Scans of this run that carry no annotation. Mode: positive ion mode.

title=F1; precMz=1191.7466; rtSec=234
m/z (Th),rel. int.
310.195,23
510.325,24
591.385,20
609.396,25
680.436,44
681.441,20
793.523,30
794.527,19
906.609,19
1191.746,100

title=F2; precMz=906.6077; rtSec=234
m/z (Th),rel. int.
292.187,37
310.195,28
393.240,19
492.313,25
591.384,24
661.396,24
662.424,20
663.439,26
903.446,19
906.611,100

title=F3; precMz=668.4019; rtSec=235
m/z (Th),rel. int.
86.050,29
150.057,100
297.145,52
325.141,58
438.231,64
439.233,30
537.304,28
665.266,35
665.370,43
666.261,60

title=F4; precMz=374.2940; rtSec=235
m/z (Th),rel. int.
80.985,3
121.061,2
135.080,2
242.059,2
283.077,5
329.116,2
372.142,4
372.200,2
372.278,14
374.294,100

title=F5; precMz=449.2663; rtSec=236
m/z (Th),rel. int.
162.025,5
163.007,10
188.047,7
195.060,10
221.103,13
259.089,6
266.163,8
446.223,6
447.205,11
449.268,100

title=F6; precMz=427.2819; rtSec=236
m/z (Th),rel. int.
80.986,18
86.050,100
152.074,18
195.059,24
328.130,14
379.159,15
408.170,16
425.142,29
425.180,28
425.241,16

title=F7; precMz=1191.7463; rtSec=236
m/z (Th),rel. int.
86.049,20
510.322,30
680.436,35
793.528,37
906.607,19
1188.667,27
1189.503,18
1189.575,18
1189.644,18
1191.749,100

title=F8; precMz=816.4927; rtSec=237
m/z (Th),rel. int.
136.039,98
235.086,13
245.165,12
338.195,48
473.271,34
501.267,99
502.269,27
572.306,100
573.310,33
685.394,18

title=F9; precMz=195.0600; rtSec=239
m/z (Th),rel. int.
83.012,5
108.998,3
110.030,24
111.033,1
123.004,11
138.030,100
139.033,6
195.060,30

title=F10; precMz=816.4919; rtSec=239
m/z (Th),rel. int.
86.049,14
136.039,100
235.085,12
338.194,52
473.271,33
501.267,92
502.270,28
572.307,81
573.311,27
685.395,13

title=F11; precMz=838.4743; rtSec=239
m/z (Th),rel. int.
120.040,1
136.039,1
725.388,11
726.389,4
835.372,1
835.411,2
835.484,1
835.523,1
836.413,2
838.475,100

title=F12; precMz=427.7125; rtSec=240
m/z (Th),rel. int.
86.050,100
195.061,29
348.165,70
371.169,74
371.668,37
411.186,30
425.163,46
425.208,41
426.183,54
427.715,81

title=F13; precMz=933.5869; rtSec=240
m/z (Th),rel. int.
86.049,5
247.160,10
275.160,3
320.150,4
930.424,4
930.485,6
931.344,3
931.463,5
931.561,4
933.589,100

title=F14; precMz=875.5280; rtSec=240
m/z (Th),rel. int.
86.049,7
120.039,6
326.230,11
390.153,8
439.316,6
762.446,7
872.395,9
873.398,7
873.455,8
875.530,100

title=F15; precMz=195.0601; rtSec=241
m/z (Th),rel. int.
68.993,1
83.013,6
108.998,3
110.029,23
111.032,1
123.004,12
138.030,100
139.034,7
195.060,30

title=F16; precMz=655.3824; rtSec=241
m/z (Th),rel. int.
70.014,14
183.120,59
184.125,7
211.119,32
228.148,76
229.150,11
281.132,100
282.136,14
428.212,24
429.213,9

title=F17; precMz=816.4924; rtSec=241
m/z (Th),rel. int.
86.049,16
136.039,100
245.164,12
338.194,51
473.271,29
501.268,89
502.270,24
572.307,74
573.307,22
685.396,12

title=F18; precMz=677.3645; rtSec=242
m/z (Th),rel. int.
86.048,2
250.131,2
422.199,2
494.269,13
495.273,4
632.343,1
674.349,2
675.301,2
675.376,2
677.366,100

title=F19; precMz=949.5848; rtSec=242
m/z (Th),rel. int.
263.157,5
291.153,3
309.203,2
320.145,3
521.294,1
602.427,2
630.423,7
631.428,2
947.561,3
949.586,100

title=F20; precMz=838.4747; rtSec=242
m/z (Th),rel. int.
86.050,5
229.129,4
521.291,11
725.389,7
835.309,4
835.411,15
835.517,4
836.354,6
836.419,11
838.474,100

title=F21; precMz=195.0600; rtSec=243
m/z (Th),rel. int.
68.993,2
83.012,5
108.998,4
110.029,22
111.014,1
111.032,1
123.004,11
138.030,100
139.033,5
195.060,30

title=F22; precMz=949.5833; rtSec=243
m/z (Th),rel. int.
263.155,6
291.153,3
309.201,2
320.146,2
521.292,4
630.425,6
631.427,3
802.516,2
947.563,3
949.585,100

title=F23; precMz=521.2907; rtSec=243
m/z (Th),rel. int.
195.060,8
208.071,5
295.110,35
296.112,5
362.192,9
408.202,93
409.205,16
518.185,4
519.317,4
521.290,100

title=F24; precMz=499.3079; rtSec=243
m/z (Th),rel. int.
86.049,100
142.123,17
156.069,21
157.101,16
195.058,30
245.163,20
255.113,27
496.211,15
497.179,10
497.220,19

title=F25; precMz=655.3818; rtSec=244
m/z (Th),rel. int.
70.014,18
183.120,47
211.118,30
228.147,65
229.132,16
229.148,15
281.132,100
282.134,15
428.209,25
653.253,15

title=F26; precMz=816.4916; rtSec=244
m/z (Th),rel. int.
86.049,22
136.039,95
245.167,19
338.193,48
473.271,37
501.268,100
502.269,30
572.307,78
573.309,23
814.407,17

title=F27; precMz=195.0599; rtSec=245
m/z (Th),rel. int.
68.993,1
83.013,5
108.998,3
110.029,23
111.014,1
111.032,1
123.003,12
138.030,100
139.033,6
195.060,32

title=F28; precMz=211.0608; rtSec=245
m/z (Th),rel. int.
115.014,4
139.050,5
166.033,4
167.029,15
169.045,100
170.049,12
185.042,9
193.048,87
194.051,10
211.061,65

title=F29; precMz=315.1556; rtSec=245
m/z (Th),rel. int.
105.027,6
137.033,6
138.042,26
145.065,5
151.052,5
167.086,100
168.089,9
269.142,5
271.162,9
315.155,13

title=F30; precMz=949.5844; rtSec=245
m/z (Th),rel. int.
225.100,8
338.193,13
406.260,9
437.268,17
519.350,14
520.308,14
538.323,11
619.383,22
708.432,17
949.585,100

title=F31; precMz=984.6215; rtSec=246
m/z (Th),rel. int.
390.230,6
393.240,5
489.302,6
572.341,19
573.346,5
671.413,14
742.455,5
981.593,5
982.492,4
984.622,100

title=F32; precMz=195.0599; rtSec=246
m/z (Th),rel. int.
68.993,1
83.012,5
108.997,4
110.030,23
111.014,1
111.032,2
123.003,12
138.030,100
139.033,6
195.060,30

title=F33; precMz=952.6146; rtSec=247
m/z (Th),rel. int.
338.193,14
406.262,11
437.269,13
519.351,18
520.309,12
619.381,18
632.438,8
708.433,14
949.584,100
950.588,63

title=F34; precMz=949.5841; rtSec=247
m/z (Th),rel. int.
338.194,10
406.261,9
437.269,7
519.352,12
520.310,8
619.383,10
630.422,7
632.439,6
708.432,9
949.585,100

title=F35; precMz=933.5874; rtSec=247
m/z (Th),rel. int.
86.049,6
247.160,10
309.203,6
320.147,5
930.469,7
930.574,8
931.428,5
931.488,8
931.566,8
933.588,100

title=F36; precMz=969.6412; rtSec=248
m/z (Th),rel. int.
338.197,41
437.267,48
520.311,54
538.322,42
619.380,81
620.386,39
637.397,37
708.436,100
709.436,34
821.519,33

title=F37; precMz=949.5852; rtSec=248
m/z (Th),rel. int.
263.155,5
338.195,4
406.261,6
519.351,8
520.310,4
619.384,4
630.425,8
632.436,4
708.432,4
949.585,100

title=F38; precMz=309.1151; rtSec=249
m/z (Th),rel. int.
95.004,7
149.024,7
160.042,8
226.060,7
242.064,8
265.097,7
267.075,8
307.094,7
307.133,9
309.116,100

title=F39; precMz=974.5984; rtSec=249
m/z (Th),rel. int.
86.049,3
229.131,3
251.119,5
645.398,3
678.351,3
734.451,3
971.576,4
972.495,4
972.567,6
974.600,100

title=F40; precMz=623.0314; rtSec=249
m/z (Th),rel. int.
331.940,12
393.961,18
415.964,14
455.983,16
475.988,22
477.985,31
540.003,83
541.004,10
558.014,26
623.032,100

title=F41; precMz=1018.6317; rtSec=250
m/z (Th),rel. int.
166.090,30
320.145,32
357.190,45
470.281,84
471.287,28
583.372,93
584.374,32
696.459,44
1016.641,32
1018.628,100

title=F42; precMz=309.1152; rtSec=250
m/z (Th),rel. int.
172.045,13
200.077,17
211.066,12
212.071,13
226.061,24
240.078,25
294.091,13
307.129,21
307.162,12
309.116,100

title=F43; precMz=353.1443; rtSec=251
m/z (Th),rel. int.
95.004,9
137.023,9
175.045,6
189.065,6
256.084,7
269.107,6
283.097,7
334.130,8
351.151,8
353.146,100

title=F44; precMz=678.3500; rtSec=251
m/z (Th),rel. int.
120.042,10
195.061,7
207.085,10
229.132,22
495.253,8
565.260,34
566.262,9
675.352,10
676.324,10
678.351,100

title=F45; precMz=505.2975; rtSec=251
m/z (Th),rel. int.
132.044,14
150.057,77
178.057,43
195.060,30
208.120,14
219.124,17
236.117,73
264.116,17
349.211,100
350.211,12

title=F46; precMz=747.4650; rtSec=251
m/z (Th),rel. int.
86.050,11
183.120,8
229.132,9
239.114,8
744.333,8
744.430,8
745.315,10
745.356,10
745.437,14
747.465,100

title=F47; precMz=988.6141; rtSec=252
m/z (Th),rel. int.
211.118,1
572.338,2
723.449,2
875.525,2
984.625,3
985.509,2
985.627,6
986.504,2
986.624,4
988.616,100

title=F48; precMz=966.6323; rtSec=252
m/z (Th),rel. int.
352.209,53
393.240,56
451.284,79
534.326,61
581.363,47
633.398,100
722.448,91
723.453,46
963.600,76
964.604,49

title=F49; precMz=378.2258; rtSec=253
m/z (Th),rel. int.
144.046,8
151.044,11
195.061,11
268.075,7
307.112,8
362.128,10
376.109,16
376.143,29
376.220,17
378.226,100

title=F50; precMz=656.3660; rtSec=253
m/z (Th),rel. int.
70.013,10
183.121,8
195.060,7
229.132,100
230.136,13
281.132,48
282.136,7
653.308,6
654.277,6
654.342,8

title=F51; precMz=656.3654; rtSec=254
m/z (Th),rel. int.
70.016,11
163.007,7
229.132,100
230.135,11
281.132,47
282.137,7
653.270,7
654.255,10
654.284,11
654.359,8

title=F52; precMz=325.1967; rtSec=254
m/z (Th),rel. int.
82.017,17
96.036,14
105.026,9
117.030,9
136.076,10
138.091,100
139.095,9
251.191,29
297.201,58
298.204,9

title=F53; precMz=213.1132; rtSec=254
m/z (Th),rel. int.
121.037,21
122.045,100
123.047,11
130.026,7
169.044,32
170.053,14
193.049,12
198.061,12
211.060,20
213.113,28

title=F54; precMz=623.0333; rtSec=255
m/z (Th),rel. int.
195.060,12
281.132,24
393.962,15
415.967,11
455.982,15
475.988,14
477.984,34
540.005,72
558.014,29
623.033,100

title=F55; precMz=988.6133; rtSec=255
m/z (Th),rel. int.
86.049,6
481.336,5
553.360,6
984.622,8
985.500,8
985.626,14
986.404,5
986.581,14
986.623,16
988.614,100

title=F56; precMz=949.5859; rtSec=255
m/z (Th),rel. int.
191.040,7
320.145,9
338.196,8
406.258,8
437.269,8
519.350,11
946.531,7
947.493,8
947.584,22
949.582,100

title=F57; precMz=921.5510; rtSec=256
m/z (Th),rel. int.
86.049,2
267.186,3
320.145,2
354.231,2
774.475,6
775.482,2
918.410,2
918.500,6
919.504,7
921.550,100

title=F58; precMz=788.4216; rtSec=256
m/z (Th),rel. int.
120.042,4
173.062,3
195.063,4
717.383,10
718.391,4
785.334,5
785.403,5
786.276,4
786.397,9
788.422,100

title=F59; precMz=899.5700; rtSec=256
m/z (Th),rel. int.
86.049,17
241.134,12
320.146,38
326.230,11
354.227,100
355.230,18
467.318,93
468.320,23
580.406,24
581.411,11

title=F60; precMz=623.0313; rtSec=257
m/z (Th),rel. int.
281.132,15
393.961,16
413.966,11
415.961,10
455.985,11
475.989,16
477.984,32
540.003,76
558.013,26
623.032,100

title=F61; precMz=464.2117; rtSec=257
m/z (Th),rel. int.
108.002,17
137.024,17
187.058,100
193.106,21
195.061,26
221.105,28
255.130,22
351.177,38
462.252,30
464.211,41

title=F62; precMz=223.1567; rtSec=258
m/z (Th),rel. int.
96.997,6
110.006,7
111.013,100
124.023,8
138.043,13
153.069,53
167.086,5
180.098,10
181.103,15
223.156,27

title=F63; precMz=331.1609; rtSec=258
m/z (Th),rel. int.
95.004,9
127.001,48
135.044,10
137.028,9
144.048,11
151.050,8
152.059,38
181.104,100
182.110,19
329.173,17

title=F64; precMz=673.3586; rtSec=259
m/z (Th),rel. int.
86.049,5
120.040,5
154.052,4
195.061,6
371.155,11
670.278,4
670.329,8
671.246,4
671.347,7
673.358,100

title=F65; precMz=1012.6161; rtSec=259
m/z (Th),rel. int.
320.151,25
357.190,26
394.220,27
470.280,31
483.271,22
485.291,34
583.371,26
1010.523,25
1010.582,30
1012.614,100

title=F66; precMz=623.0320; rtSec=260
m/z (Th),rel. int.
393.959,15
413.968,10
415.964,9
455.979,17
475.990,16
477.984,28
540.004,84
541.005,10
558.015,29
623.033,100

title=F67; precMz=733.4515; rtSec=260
m/z (Th),rel. int.
120.041,4
620.364,15
621.374,5
730.289,4
730.416,3
730.488,9
731.368,4
731.426,4
731.482,4
733.451,100

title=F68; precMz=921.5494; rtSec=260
m/z (Th),rel. int.
211.192,4
267.188,17
320.148,6
408.238,3
493.372,4
606.458,4
774.481,5
918.507,5
919.536,3
921.551,100

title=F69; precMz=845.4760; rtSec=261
m/z (Th),rel. int.
120.042,12
195.060,90
196.067,12
412.236,15
413.239,10
483.279,21
842.399,16
843.415,17
843.479,15
845.481,100

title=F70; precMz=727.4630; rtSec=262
m/z (Th),rel. int.
72.030,13
295.149,23
313.161,50
384.240,13
394.224,64
395.228,14
412.236,100
413.239,25
483.276,74
484.280,22

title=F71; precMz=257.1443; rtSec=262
m/z (Th),rel. int.
96.995,11
103.010,11
105.027,95
123.016,18
124.024,37
137.034,34
153.068,100
154.072,10
228.103,23
257.145,56

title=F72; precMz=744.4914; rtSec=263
m/z (Th),rel. int.
295.148,14
313.160,38
394.224,53
395.228,14
412.236,86
413.239,22
483.276,100
484.279,30
596.368,15
636.359,61

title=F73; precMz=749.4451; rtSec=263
m/z (Th),rel. int.
235.122,1
523.270,2
590.353,2
618.350,1
636.359,16
637.362,6
705.417,2
706.424,1
731.434,1
749.446,100

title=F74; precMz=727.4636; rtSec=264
m/z (Th),rel. int.
72.030,13
157.100,15
295.148,23
313.160,51
394.224,65
395.228,17
412.236,100
413.237,23
483.276,72
484.281,19

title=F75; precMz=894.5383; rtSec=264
m/z (Th),rel. int.
86.049,1
320.146,2
327.211,2
354.227,3
398.228,1
467.318,2
747.464,5
748.469,3
892.511,2
894.539,100

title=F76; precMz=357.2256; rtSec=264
m/z (Th),rel. int.
80.984,7
85.017,8
86.049,100
132.065,30
138.091,28
151.041,8
198.122,8
242.067,8
331.187,15
355.126,8

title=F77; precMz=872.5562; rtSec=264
m/z (Th),rel. int.
86.049,11
320.146,46
321.150,9
327.214,100
328.217,17
433.238,8
440.305,93
441.308,22
553.394,25
554.400,8

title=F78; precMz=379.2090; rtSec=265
m/z (Th),rel. int.
209.104,20
266.118,20
275.157,11
292.185,20
293.186,25
302.168,15
303.173,20
376.249,41
377.252,100
379.207,27

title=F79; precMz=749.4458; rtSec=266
m/z (Th),rel. int.
398.235,5
437.260,1
523.266,2
590.354,2
636.360,14
637.364,4
705.417,1
731.439,1
746.469,2
749.447,100

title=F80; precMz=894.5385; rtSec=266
m/z (Th),rel. int.
86.049,3
354.229,2
398.232,2
564.336,2
747.465,6
748.467,2
891.502,2
892.458,2
892.516,4
894.541,100

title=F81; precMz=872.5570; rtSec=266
m/z (Th),rel. int.
86.049,15
155.047,8
320.147,51
321.148,9
327.214,100
328.218,20
433.239,8
440.306,86
441.309,28
553.394,19

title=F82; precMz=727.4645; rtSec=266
m/z (Th),rel. int.
72.030,13
295.149,23
313.161,50
384.240,16
394.225,63
395.228,16
412.236,100
413.238,23
483.277,77
484.278,19

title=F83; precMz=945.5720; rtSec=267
m/z (Th),rel. int.
492.284,1
510.302,1
591.360,1
680.409,1
681.407,1
832.486,3
833.495,1
943.452,1
943.538,1
945.572,100

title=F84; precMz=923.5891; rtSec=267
m/z (Th),rel. int.
309.165,57
408.241,59
491.281,81
492.286,27
509.293,57
590.355,100
591.358,32
608.365,40
679.406,72
680.408,30

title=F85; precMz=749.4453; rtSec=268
m/z (Th),rel. int.
86.050,2
352.247,1
546.373,2
636.361,7
637.364,3
745.452,16
746.455,100
747.372,2
747.458,26
749.446,49

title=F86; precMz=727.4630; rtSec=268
m/z (Th),rel. int.
86.049,49
173.061,55
313.162,27
325.198,100
326.201,79
394.225,28
412.237,38
438.290,51
439.292,78
483.277,38

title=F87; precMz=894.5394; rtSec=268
m/z (Th),rel. int.
320.148,1
327.216,2
328.216,1
440.307,1
441.307,2
483.277,2
747.467,5
748.476,2
892.522,2
894.540,100

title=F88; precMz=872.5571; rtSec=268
m/z (Th),rel. int.
86.049,12
319.163,10
320.146,46
321.150,7
327.214,100
328.217,19
440.306,90
441.309,23
553.394,25
554.400,8

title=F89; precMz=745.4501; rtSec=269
m/z (Th),rel. int.
195.061,1
412.235,1
483.278,2
534.326,1
545.367,2
546.366,1
636.359,2
688.427,3
689.432,1
745.452,100

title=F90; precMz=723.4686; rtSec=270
m/z (Th),rel. int.
86.049,44
173.061,38
297.201,17
325.199,100
326.202,21
412.237,11
438.290,69
439.294,24
483.277,9
551.378,10

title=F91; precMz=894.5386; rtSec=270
m/z (Th),rel. int.
239.153,1
320.146,2
327.214,2
352.247,2
440.306,1
441.310,1
465.336,2
747.466,5
748.471,2
894.539,100

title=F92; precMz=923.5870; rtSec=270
m/z (Th),rel. int.
309.165,59
408.240,57
491.282,90
492.286,24
509.293,48
590.355,100
591.357,31
608.367,41
679.405,69
680.409,27

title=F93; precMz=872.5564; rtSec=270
m/z (Th),rel. int.
86.049,13
320.146,45
321.149,8
327.214,100
328.217,19
433.236,7
440.305,83
441.308,20
553.394,21
554.396,7

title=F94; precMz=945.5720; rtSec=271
m/z (Th),rel. int.
320.145,1
393.241,1
437.186,1
517.332,1
630.425,1
680.406,1
832.485,4
833.489,1
943.526,1
945.572,100

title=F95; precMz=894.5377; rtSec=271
m/z (Th),rel. int.
86.049,2
239.154,2
320.147,3
352.247,3
437.187,2
465.339,4
747.464,5
748.468,3
892.530,5
894.539,100

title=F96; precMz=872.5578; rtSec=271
m/z (Th),rel. int.
86.049,13
320.146,55
321.149,9
327.213,100
328.217,20
433.237,9
437.184,9
440.306,85
441.308,22
553.395,19

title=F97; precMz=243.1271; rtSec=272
m/z (Th),rel. int.
91.008,20
98.931,29
116.946,11
118.026,46
132.042,7
144.045,19
159.059,17
186.054,11
187.057,38
243.127,100

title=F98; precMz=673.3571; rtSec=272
m/z (Th),rel. int.
195.061,4
243.148,8
337.223,24
338.222,4
359.206,13
371.159,5
481.244,4
516.770,6
671.362,4
673.359,100

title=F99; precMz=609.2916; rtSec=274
m/z (Th),rel. int.
119.046,43
120.049,6
129.015,3
135.044,23
195.061,100
196.062,11
281.119,4
337.222,5
348.218,7
415.208,3

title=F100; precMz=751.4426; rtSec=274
m/z (Th),rel. int.
86.048,4
337.223,8
437.187,100
438.188,30
439.194,5
636.360,3
748.346,2
749.384,3
749.445,15
751.440,4

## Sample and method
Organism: Pseudomonas fluorescens
Acquired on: impact HD
Sample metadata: time: day 2; extract: 50% methanol in water; material: ground coffee culture extract
Study: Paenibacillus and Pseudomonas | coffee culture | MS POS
